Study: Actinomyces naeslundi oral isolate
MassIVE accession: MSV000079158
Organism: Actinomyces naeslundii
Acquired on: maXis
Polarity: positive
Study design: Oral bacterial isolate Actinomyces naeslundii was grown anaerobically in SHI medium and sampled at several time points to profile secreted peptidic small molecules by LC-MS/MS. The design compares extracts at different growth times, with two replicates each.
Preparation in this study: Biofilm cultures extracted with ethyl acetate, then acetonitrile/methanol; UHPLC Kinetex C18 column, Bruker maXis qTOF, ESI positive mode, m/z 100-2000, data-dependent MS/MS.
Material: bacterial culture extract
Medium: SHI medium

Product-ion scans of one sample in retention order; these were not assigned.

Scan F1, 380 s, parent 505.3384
146.0663 | 10
164.0376 | 12
245.0892 | 12
249.1186 | 11
314.8524 | 11
339.1254 | 10
396.8261 | 11
454.1339 | 13
491.1719 | 14
505.3333 | 100

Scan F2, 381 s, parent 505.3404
99.9780 | 10
250.0838 | 10
257.8699 | 11
293.0978 | 15
296.1302 | 10
348.1007 | 11
360.0613 | 9
371.1359 | 10
486.6832 | 10
505.3332 | 100

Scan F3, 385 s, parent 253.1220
138.0684 | 11
139.0570 | 10
151.0461 | 11
185.0277 | 11
207.1147 | 100
208.1174 | 23
213.8216 | 11
213.9205 | 10
223.0927 | 10
253.1195 | 35

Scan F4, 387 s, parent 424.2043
299.0210 | 71
344.1839 | 85
348.1417 | 70
349.1651 | 88
360.2428 | 69
362.1948 | 100
369.9051 | 85
369.9891 | 71
400.4723 | 82
406.1883 | 77

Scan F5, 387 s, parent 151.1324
95.0730 | 4
104.0118 | 4
109.1022 | 5
120.0779 | 14
134.0961 | 35
135.1038 | 100
136.1039 | 10
148.1162 | 4
149.1263 | 8
151.1304 | 17

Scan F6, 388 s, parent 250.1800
128.9858 | 13
149.9084 | 13
166.9521 | 12
206.0279 | 12
207.1136 | 12
209.9542 | 12
227.0787 | 12
229.0744 | 12
232.0752 | 12
250.1762 | 100

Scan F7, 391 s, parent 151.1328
95.0768 | 3
118.0617 | 5
120.0795 | 10
121.0857 | 5
133.0887 | 5
134.0956 | 42
135.1041 | 100
136.1053 | 14
147.0397 | 4
151.1312 | 23

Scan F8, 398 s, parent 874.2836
250.1747 | 100
534.5323 | 30
615.1550 | 31
649.1863 | 26
713.7205 | 28
721.2184 | 71
722.1959 | 27
815.2590 | 30
816.2872 | 47
872.2985 | 33

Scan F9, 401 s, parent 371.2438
229.9185 | 56
269.9413 | 47
300.9754 | 48
309.0948 | 51
326.6533 | 54
328.9955 | 47
345.9022 | 51
347.9969 | 100
348.0266 | 51
369.1605 | 58

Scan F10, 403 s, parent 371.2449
141.0093 | 44
179.9706 | 52
270.9690 | 53
311.1976 | 52
317.0599 | 45
338.9972 | 100
347.9924 | 47
349.0051 | 49
360.0146 | 50
371.2447 | 74

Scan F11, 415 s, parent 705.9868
184.0732 | 14
222.0060 | 14
354.6964 | 14
595.0014 | 13
622.0152 | 17
623.0334 | 13
632.1542 | 15
644.0083 | 100
645.0039 | 27
704.1885 | 27

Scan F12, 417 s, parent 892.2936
272.1568 | 27
273.1436 | 14
500.5091 | 15
525.0594 | 14
540.9703 | 16
637.7035 | 14
826.8756 | 15
874.2690 | 71
875.2778 | 31
892.2873 | 100

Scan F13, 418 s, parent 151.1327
106.0670 | 5
119.0715 | 4
120.0816 | 12
122.0609 | 4
129.0287 | 4
131.9995 | 5
134.0971 | 24
135.1041 | 100
136.1067 | 18
151.1306 | 26

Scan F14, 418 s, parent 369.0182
206.0907 | 73
282.1292 | 68
283.8759 | 73
288.9820 | 70
313.9456 | 76
321.0555 | 74
328.9665 | 75
328.9918 | 100
348.0002 | 70
348.3645 | 77

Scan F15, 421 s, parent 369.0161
227.0815 | 89
241.0802 | 96
246.9213 | 85
271.9361 | 84
318.9264 | 76
319.9906 | 100
327.6970 | 91
336.0318 | 78
357.9956 | 80
359.9965 | 87

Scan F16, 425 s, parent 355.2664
145.1095 | 16
146.1072 | 23
147.0759 | 19
161.1296 | 13
195.1378 | 14
198.0678 | 16
214.9230 | 15
296.9391 | 14
320.2423 | 14
355.2626 | 100

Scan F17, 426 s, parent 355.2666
103.0539 | 11
133.1016 | 16
145.1013 | 22
146.1024 | 16
159.1145 | 13
185.1315 | 15
187.1575 | 14
228.1820 | 13
261.1798 | 13
355.2641 | 100

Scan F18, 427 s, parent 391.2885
175.1074 | 21
297.9973 | 20
338.0597 | 21
348.9948 | 30
355.2627 | 100
356.2657 | 41
358.0064 | 45
368.1042 | 21
373.2767 | 26
391.2838 | 24

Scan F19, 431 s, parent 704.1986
184.0786 | 17
233.0219 | 9
430.3681 | 11
492.9376 | 8
530.1654 | 9
603.1492 | 9
625.2308 | 8
643.9503 | 11
644.0087 | 100
645.0086 | 31

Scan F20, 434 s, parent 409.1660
279.8997 | 12
298.9693 | 14
328.9088 | 11
368.0736 | 14
385.9834 | 10
388.2898 | 10
393.1757 | 13
399.1769 | 11
407.2612 | 10
409.1602 | 100

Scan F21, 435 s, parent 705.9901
269.9773 | 15
318.9482 | 18
409.1566 | 21
410.1823 | 16
536.6833 | 15
537.2921 | 15
545.1071 | 15
555.1663 | 21
644.0083 | 100
645.0201 | 16

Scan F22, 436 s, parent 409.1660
135.0358 | 10
178.9735 | 9
179.0853 | 9
200.0304 | 11
224.0777 | 9
283.0685 | 11
290.8933 | 9
313.2021 | 10
342.2523 | 10
409.1619 | 100

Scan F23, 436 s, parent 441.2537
144.0786 | 14
156.0809 | 9
169.0756 | 39
170.0806 | 15
171.0857 | 9
239.1574 | 16
298.1063 | 9
298.1751 | 100
299.1761 | 19
441.2497 | 46

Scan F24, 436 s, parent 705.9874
188.1021 | 11
369.9355 | 12
424.4027 | 11
518.0104 | 18
602.0224 | 14
616.1825 | 11
632.0923 | 11
644.0081 | 100
645.0059 | 20
675.9946 | 12

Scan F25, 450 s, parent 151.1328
106.0650 | 4
107.0704 | 4
120.0819 | 12
132.0033 | 4
134.0956 | 27
135.1042 | 100
136.1073 | 15
151.1297 | 15

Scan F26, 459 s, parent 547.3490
148.0405 | 16
215.1156 | 16
225.9734 | 16
297.1349 | 18
344.9149 | 18
429.1266 | 20
465.0347 | 17
470.9070 | 17
487.0612 | 21
547.3417 | 100

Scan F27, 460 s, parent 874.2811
107.9660 | 9
252.1654 | 8
257.1227 | 9
496.1421 | 10
563.6910 | 8
578.5965 | 10
698.7587 | 11
716.3549 | 9
872.2968 | 17
874.2773 | 100

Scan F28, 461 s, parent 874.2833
137.0600 | 9
427.4666 | 11
468.8620 | 9
615.1646 | 11
617.6208 | 10
627.8913 | 9
658.1434 | 10
794.2324 | 10
872.2762 | 9
874.2731 | 100

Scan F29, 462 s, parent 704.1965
220.1447 | 14
376.0467 | 17
466.5250 | 17
502.7780 | 14
550.6365 | 16
572.1507 | 61
632.1577 | 33
644.0092 | 100
645.0073 | 28
704.1907 | 21

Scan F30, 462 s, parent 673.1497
341.2103 | 31
557.1579 | 38
569.1664 | 52
587.1197 | 47
614.1633 | 42
616.1763 | 100
632.1711 | 53
646.1290 | 92
647.1364 | 59
673.1462 | 98

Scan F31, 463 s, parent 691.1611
553.1472 | 24
557.1627 | 39
616.1711 | 100
617.1844 | 25
648.1699 | 27
650.1304 | 35
652.1353 | 22
653.1481 | 22
674.1328 | 27
689.2029 | 23

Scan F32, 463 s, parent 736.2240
328.9666 | 10
539.9941 | 10
572.1512 | 17
573.1484 | 12
612.1617 | 13
614.1554 | 100
615.1620 | 38
615.2590 | 11
616.1682 | 15
619.1600 | 13

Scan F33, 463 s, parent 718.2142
528.1607 | 16
572.1479 | 70
573.1493 | 28
586.1725 | 14
614.1605 | 100
615.1623 | 47
616.1714 | 30
673.1432 | 19
674.1454 | 18
675.1473 | 20

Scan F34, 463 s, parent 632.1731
318.2091 | 15
445.9898 | 17
462.3990 | 16
493.2649 | 19
557.1577 | 53
558.1613 | 43
600.3973 | 16
614.1743 | 17
616.1650 | 100
617.1781 | 40

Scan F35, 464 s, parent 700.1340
617.1737 | 20
654.1232 | 38
655.1285 | 29
656.1289 | 22
660.1268 | 22
672.1347 | 100
673.1291 | 43
690.1407 | 100
691.1500 | 34
700.1247 | 63

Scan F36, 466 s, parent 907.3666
614.1805 | 12
615.1852 | 3
616.1745 | 100
617.1757 | 44
617.3093 | 4
618.1837 | 19
619.1873 | 4

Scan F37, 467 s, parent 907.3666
285.1784 | 6
418.3117 | 6
430.9878 | 6
557.1555 | 9
614.1733 | 9
616.1741 | 100
617.1772 | 45
617.2499 | 6
618.1734 | 13
779.0811 | 5

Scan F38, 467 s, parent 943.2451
320.1326 | 6
614.1818 | 10
616.1736 | 100
617.1733 | 50
617.2796 | 5
618.1826 | 20
619.1850 | 6
649.1882 | 5
652.1427 | 6
663.6125 | 5

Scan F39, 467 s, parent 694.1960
557.1590 | 18
558.1645 | 12
614.1812 | 9
616.1750 | 100
617.1791 | 51
618.1758 | 13
635.1710 | 6
651.1474 | 7
652.1230 | 6
670.1254 | 8

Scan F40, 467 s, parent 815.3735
371.1269 | 5
557.1632 | 6
614.1797 | 10
615.1827 | 6
616.1743 | 100
616.7358 | 5
617.1807 | 37
618.1750 | 16
663.1320 | 6
773.1099 | 6

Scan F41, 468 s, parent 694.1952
192.9118 | 5
498.1566 | 6
543.1417 | 7
557.1580 | 15
558.1586 | 8
616.1777 | 100
617.1799 | 44
618.1824 | 11
650.1396 | 11
670.1534 | 6

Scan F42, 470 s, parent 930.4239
587.1104 | 9
614.1779 | 10
615.5603 | 9
616.1766 | 100
616.3012 | 9
617.1749 | 62
618.1792 | 9
619.1496 | 10
626.1324 | 9
645.1786 | 8

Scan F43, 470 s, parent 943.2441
614.1816 | 9
615.1747 | 7
616.1723 | 100
617.1788 | 51
618.1819 | 10
687.1183 | 7
687.7184 | 7
701.1480 | 8
708.1139 | 8
877.8732 | 8

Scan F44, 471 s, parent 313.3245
147.1169 | 64
172.1714 | 100
212.9494 | 64
226.1529 | 53
230.9093 | 60
244.1119 | 47
269.8857 | 56
277.0801 | 62
288.9279 | 51
296.2536 | 49

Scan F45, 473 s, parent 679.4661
519.1495 | 17
521.1339 | 21
558.1603 | 20
616.1776 | 54
617.1776 | 50
635.6564 | 16
636.1613 | 16
654.1740 | 50
656.1687 | 100
679.4598 | 72

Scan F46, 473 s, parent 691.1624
296.1130 | 14
316.9357 | 13
474.5717 | 12
557.1585 | 29
614.9822 | 13
615.1771 | 17
616.1718 | 100
617.1832 | 50
644.0109 | 14
676.8637 | 15

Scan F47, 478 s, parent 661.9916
557.1631 | 13
558.1661 | 37
559.1660 | 35
560.1733 | 13
617.1788 | 100
618.1841 | 85
619.1841 | 25
620.1818 | 21
658.1581 | 13
659.9816 | 16

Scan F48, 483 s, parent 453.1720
270.0360 | 13
274.9738 | 12
282.1081 | 14
286.1942 | 14
300.0403 | 12
305.1779 | 12
361.0552 | 14
420.9981 | 12
430.7108 | 14
453.1677 | 100

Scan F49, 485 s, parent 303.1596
105.0698 | 13
145.1009 | 13
157.1004 | 14
209.1272 | 14
215.9364 | 14
263.1957 | 15
282.1314 | 14
294.1914 | 13
301.1424 | 15
303.1562 | 100

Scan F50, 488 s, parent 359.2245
121.0210 | 6
233.1161 | 6
236.8869 | 6
273.9022 | 6
330.0718 | 6
333.0724 | 6
336.0355 | 7
350.3470 | 6
357.1970 | 27
359.2208 | 100

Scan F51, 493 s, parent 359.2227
95.0883 | 53
134.0984 | 45
175.1534 | 37
177.1702 | 37
178.9574 | 40
269.1932 | 44
271.8804 | 38
349.1190 | 43
357.2038 | 55
357.2765 | 100

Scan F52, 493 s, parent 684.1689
521.1351 | 35
594.1629 | 11
631.1667 | 13
638.1497 | 22
644.0094 | 17
646.2004 | 13
656.1671 | 100
657.1743 | 50
658.1782 | 11
684.1643 | 16

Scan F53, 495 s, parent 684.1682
276.0210 | 15
521.1385 | 28
579.1390 | 17
638.1601 | 39
644.0062 | 28
656.1686 | 100
657.1714 | 60
658.1803 | 17
659.3436 | 16
684.1635 | 31

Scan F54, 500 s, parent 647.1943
462.2621 | 9
495.0652 | 10
526.7025 | 12
603.1665 | 19
616.1595 | 13
631.1651 | 9
644.0073 | 100
645.0140 | 22
645.2022 | 13
647.1882 | 14

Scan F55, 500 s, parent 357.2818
127.0708 | 32
202.9911 | 29
205.1660 | 29
293.2195 | 32
295.1926 | 28
303.0643 | 30
333.1452 | 29
339.2660 | 41
355.1835 | 48
357.2780 | 100

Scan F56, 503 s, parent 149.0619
105.0338 | 39
106.0038 | 5
106.0372 | 6
108.0797 | 4
118.0648 | 9
120.0784 | 12
134.0960 | 43
135.1046 | 100
136.1091 | 8
149.0594 | 67

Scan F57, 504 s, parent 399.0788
149.0589 | 25
160.9894 | 39
179.0033 | 38
197.0079 | 55
330.9186 | 12
337.1053 | 13
368.0070 | 13
377.9970 | 15
390.0919 | 13
399.0745 | 100

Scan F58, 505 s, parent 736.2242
337.1080 | 22
618.1267 | 17
632.1694 | 54
633.1837 | 17
658.1851 | 100
659.1906 | 56
718.2067 | 60
719.2101 | 42
720.2120 | 30
736.2147 | 20

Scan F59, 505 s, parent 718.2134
337.1031 | 49
599.1671 | 17
631.1586 | 14
632.1730 | 54
633.1705 | 12
657.1918 | 13
658.1832 | 100
659.1912 | 43
674.1680 | 13
718.2056 | 40

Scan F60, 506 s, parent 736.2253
599.1669 | 18
632.1664 | 46
633.1799 | 24
658.1838 | 93
659.1892 | 35
660.1951 | 17
718.2053 | 100
719.2077 | 24
720.2111 | 26
736.2186 | 17
